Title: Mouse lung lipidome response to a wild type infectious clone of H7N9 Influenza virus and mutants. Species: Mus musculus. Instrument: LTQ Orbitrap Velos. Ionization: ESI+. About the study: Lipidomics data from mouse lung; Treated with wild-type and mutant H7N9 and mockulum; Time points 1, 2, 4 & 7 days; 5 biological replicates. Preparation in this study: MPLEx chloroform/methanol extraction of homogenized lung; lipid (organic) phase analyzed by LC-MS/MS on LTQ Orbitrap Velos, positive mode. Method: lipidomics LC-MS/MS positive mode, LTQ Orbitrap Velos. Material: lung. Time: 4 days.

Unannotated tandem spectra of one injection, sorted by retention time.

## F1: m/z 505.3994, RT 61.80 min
 m/z (Th) Intensity
  221.103        16
  281.072        74
  281.993        31
  282.989        72
  343.068        22
  417.110        31
  445.383        16
  447.323        13
  459.292        11
  460.287        30
  487.345       100
  488.406        13
  489.101        11
  497.017         8

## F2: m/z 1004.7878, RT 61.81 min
 m/z (Th) Intensity
  437.246        45
  551.722        35
  599.523        38
  723.642        86
  822.758        41
  836.808        43
  924.085        53
  928.869        33
  941.910       100
  944.933        50
  960.217        35
  986.672        64
  987.415        34
  988.028        30

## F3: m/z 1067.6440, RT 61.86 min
 m/z (Th) Intensity
  787.331        19
  843.395        90
  899.457       100
  955.520        95
 1011.582        17

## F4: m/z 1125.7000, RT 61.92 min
 m/z (Th) Intensity
  835.766        32
  836.895        20
  843.659        12
  895.510        15
  896.570        16
  937.931        14
  944.942        11
 1038.010        13
 1065.025        13
 1066.012        20
 1067.831       100
 1107.115        68
 1107.983        81
 1109.072        26

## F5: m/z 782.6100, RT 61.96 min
 m/z (Th) Intensity
  184.020        22
  364.279        10
  390.316        13
  391.342        35
  392.321        91
  393.289        14
  420.342        31
  421.344         9
  446.367         7
  599.575        10
  641.644       100
  722.619        12
  723.589        75
  764.620        26

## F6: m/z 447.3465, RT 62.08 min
 m/z (Th) Intensity
   85.101        18
   99.124        14
  141.032        61
  148.924         5
  289.020       100
  307.140        29
  431.045         4

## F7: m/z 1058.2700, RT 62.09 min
 m/z (Th) Intensity
  281.167        32
  341.120        54
  343.110        36
  355.121        92
  356.142        38
  357.146        42
  371.152       100
  372.153        44
  373.191        42
  429.135        49
  430.273        41
  445.196        57
  446.145        49
  447.090        29

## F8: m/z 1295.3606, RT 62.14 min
 m/z (Th) Intensity
  355.033        13
  356.139         5
  429.073         8
  430.148         9
  431.084        10
  843.573         4
 1039.326         4
 1234.402         6
 1244.974        10
 1245.610         5
 1260.246        14
 1261.259       100

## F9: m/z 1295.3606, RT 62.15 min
 m/z (Th) Intensity
  281.029         9
  355.034        16
  355.969        13
  429.211        13
  430.070         6
  445.305         5
  503.170        18
  504.187         4
  772.513         5
 1091.951         6
 1258.105        10
 1260.104       100
 1260.755         6

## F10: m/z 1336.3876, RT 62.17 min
 m/z (Th) Intensity
  474.450        30
  587.665        11
  613.756        33
  810.864        39
  812.854        10
  835.874       100
 1106.452        30
 1114.313        20
 1168.317        62
 1174.117        13
 1248.308        39
 1260.515        11
 1274.171        48
 1301.928        33

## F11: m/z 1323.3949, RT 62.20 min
 m/z (Th) Intensity
  281.031        32
  282.197        15
  341.013        69
  342.021        15
  355.084        32
  356.183        49
  429.201       100
  430.135        39
  431.153        22
  503.227        31
  504.407        21
  505.134        16
 1259.714        18
 1261.362        95

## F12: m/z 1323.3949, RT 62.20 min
 m/z (Th) Intensity
  281.001        39
  282.210        12
  325.228        26
  341.014        29
  342.056        13
  355.104        59
  356.128        30
  371.031        17
  429.183        47
  430.086        59
  503.154        25
 1016.159        12
 1259.737        57
 1260.389       100
